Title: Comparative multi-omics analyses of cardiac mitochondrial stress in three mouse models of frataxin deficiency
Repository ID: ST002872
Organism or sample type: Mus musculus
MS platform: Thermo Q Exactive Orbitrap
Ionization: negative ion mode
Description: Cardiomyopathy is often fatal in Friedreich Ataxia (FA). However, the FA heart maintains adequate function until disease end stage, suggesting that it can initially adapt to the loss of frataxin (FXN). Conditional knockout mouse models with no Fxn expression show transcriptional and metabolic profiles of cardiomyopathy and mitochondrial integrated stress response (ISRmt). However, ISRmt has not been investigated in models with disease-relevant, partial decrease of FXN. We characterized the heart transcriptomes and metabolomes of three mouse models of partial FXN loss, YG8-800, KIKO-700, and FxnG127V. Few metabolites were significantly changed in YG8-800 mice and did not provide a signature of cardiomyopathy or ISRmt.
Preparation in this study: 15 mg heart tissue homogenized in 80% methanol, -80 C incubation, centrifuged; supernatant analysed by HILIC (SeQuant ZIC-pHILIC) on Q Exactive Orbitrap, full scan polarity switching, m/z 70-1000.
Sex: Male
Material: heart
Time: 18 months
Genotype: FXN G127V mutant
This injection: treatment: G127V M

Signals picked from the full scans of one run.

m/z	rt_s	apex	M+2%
238.087	297	2.0e4	-
150.948	297	1.6e4	-
135.003	299	1.3e4	-
291.063	300	8.0e4	-
264.044	300	7.7e4	-
246.078	300	1.9e4	-
269.081	300	1.6e4	-
220.065	300	1.5e4	-
389.291	300	1.3e4	-
157.014	300	1.3e4	-
349.022	300	1.3e4	-
173.118	300	1.2e4	-
112.988	301	2.5e4	-
266.041	301	2.5e4	-
413.178	301	1.9e4	-
144.045	301	1.5e4	-
148.970	301	1.2e4	-
288.089	302	5.0e4	-
110.001	302	3.6e4	-
290.068	302	1.9e4	-
435.160	302	1.7e4	-
128.018	302	1.5e4	-
328.081	302	1.1e4	-
138.039	304	1.5e4	-
154.037	304	1.4e4	-
145.041	304	1.3e4	-
100.012	304	1.2e4	-
128.030	305	2.1e4	-
121.031	305	1.8e4	-
125.900	305	1.6e4	-
141.011	305	1.5e4	-
151.008	305	1.4e4	-
154.993	305	1.2e4	-
205.035	305	1.1e4	-
116.043	306	1.5e4	-
226.049	308	1.6e4	-
177.048	309	1.7e4	-
250.093	309	1.4e4	-
267.066	310	2.2e4	-
234.033	310	1.6e4	-
188.002	312	2.7e4	-
356.964	312	1.5e4	-
200.056	312	1.3e4	-
209.045	313	4.0e4	-
158.118	313	3.2e4	-
178.978	313	2.4e4	-
473.182	313	2.1e4	-
181.050	313	1.7e4	-
187.010	313	1.6e4	-
149.977	313	1.5e4	-
199.134	313	1.4e4	-
119.976	314	2.1e4	-
124.015	314	1.6e4	-
104.043	314	1.5e4	-
83.014	314	1.5e4	-
239.067	314	1.3e4	-
100.961	315	5.1e4	-
188.093	315	2.4e4	-
389.291	315	1.7e4	-
203.046	315	1.5e4	-
126.936	315	1.3e4	-
125.061	315	1.3e4	-
106.041	315	1.2e4	-
150.042	317	2.9e4	-
127.034	317	1.9e4	-
269.248	317	1.2e4	-
190.054	318	1.0e5	-
134.042	318	4.5e4	-
152.986	318	3.0e4	-
406.051	318	2.0e4	-
175.051	318	1.8e4	-
221.025	318	1.4e4	-
312.049	318	1.3e4	-
223.020	319	9.6e4	-
302.084	319	4.7e4	-
154.025	319	3.4e4	-
194.955	319	3.4e4	-
302.052	319	3.0e4	-
125.900	319	2.8e4	-
263.012	319	2.1e4	-
112.988	319	2.1e4	-
191.010	319	1.7e4	-
145.025	319	1.2e4	-
326.094	320	8.0e4	-
408.113	320	7.5e4	-
324.048	320	4.9e4	-
326.084	320	4.0e4	-
490.103	320	3.4e4	-
134.088	320	2.2e4	-
195.933	320	2.0e4	-
326.045	320	1.7e4	-
302.043	320	1.5e4	-
134.042	321	6.3e4	-
267.086	321	5.8e4	-
81.529	321	5.0e4	-
267.108	321	3.8e4	-
126.987	321	3.1e4	-
198.975	321	2.3e4	-
134.054	321	2.2e4	-
364.066	321	1.9e4	-
